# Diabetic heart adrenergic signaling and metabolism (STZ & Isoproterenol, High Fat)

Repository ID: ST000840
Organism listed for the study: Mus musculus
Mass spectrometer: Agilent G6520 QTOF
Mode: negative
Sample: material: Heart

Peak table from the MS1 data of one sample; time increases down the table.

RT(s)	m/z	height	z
1068	346.878	5.9e2	-
1069	501.264	9.8e2	-
1069	364.238	8.5e2	-
1069	215.914	7.1e2	-
1069	513.296	6.6e2	-
1070	404.232	7.5e2	-
1070	673.363	6.6e2	-
1070	440.871	6.2e2	-
1070	503.281	1.1e3	-
1070	174.061	7.0e2	-
1070	448.279	6.3e2	-
1071	462.273	1.2e3	-
1071	365.888	6.2e2	-
1071	409.279	5.8e2	-
1073	235.925	8.4e2	-
1073	309.102	8.3e2	-
1073	419.275	6.4e2	-
1074	116.929	9.1e2	-
1074	470.259	7.1e2	-
1074	693.977	6.8e2	-
1074	337.899	6.7e2	-
1075	259.921	9.2e2	-
1075	339.038	6.3e2	-
1075	196.992	6.0e2	-
1075	211.076	5.9e2	-
1076	465.250	7.8e2	-
1076	418.241	6.5e2	-
1077	116.959	1.0e3	-
1077	477.264	9.1e2	-
1077	603.966	8.7e2	-
1077	432.263	7.0e2	-
1077	365.227	5.8e2	-
1078	450.314	9.5e2	-
1078	345.091	8.5e2	-
1078	314.908	8.0e2	-
1078	195.034	6.1e2	-
1079	459.306	7.6e2	-
1080	530.320	7.5e2	-
1080	221.843	6.6e2	-
1080	197.956	5.7e2	-
1080	391.253	5.7e2	-
1080	350.867	5.7e2	-
1081	390.253	1.2e3	-
1081	462.271	1.1e3	-
1082	513.289	6.1e2	-
1083	195.906	1.2e3	-
1084	116.953	1.1e3	-
1084	327.017	7.7e2	-
1084	448.273	6.5e2	-
1085	490.289	8.1e2	-
1085	530.328	7.8e2	-
1085	335.907	7.1e2	-
1085	431.278	5.7e2	-
1086	446.243	7.5e2	-
1086	257.820	7.0e2	-
1087	311.905	9.6e2	-
1088	365.892	7.0e2	-
1089	603.962	1.0e3	-
1089	444.245	8.5e2	-
1089	138.940	7.6e2	-
1089	174.058	7.5e2	-
1089	582.371	5.6e2	-
1091	476.335	1.1e3	-
1091	1040.036	6.7e2	-
1091	120.039	5.9e2	-
1091	693.965	5.7e2	-
1092	283.262	7.8e2	-
1092	504.298	7.7e2	-
1092	432.266	5.9e2	-
1093	491.268	9.0e2	-
1093	515.289	7.4e2	-
1093	1017.969	6.7e2	-
1093	365.230	6.3e2	-
1093	470.259	5.6e2	-
1094	270.906	1.1e3	-
1095	289.910	1.2e3	-
1095	459.310	7.7e2	-
1096	370.871	9.3e2	-
1096	501.267	8.9e2	-
1096	364.234	7.8e2	-
1096	352.856	7.1e2	-
1096	958.239	6.6e2	-
1096	215.914	5.8e2	-
1096	350.862	5.8e2	-
1097	450.313	1.1e3	-
1097	249.039	6.0e2	-
1097	505.283	5.8e2	-
1098	259.924	7.9e2	-
1099	473.280	1.0e3	-
1099	335.903	1.0e3	-
1099	314.905	7.6e2	-
1099	959.984	6.7e2	-
1099	513.288	6.3e2	-
1100	423.276	1.0e3	-
1100	315.043	1.0e3	-
1100	1040.038	7.9e2	-
1101	263.114	9.9e2	-
1101	338.897	7.3e2	-
1101	365.892	6.9e2	-
1101	432.273	5.9e2	-
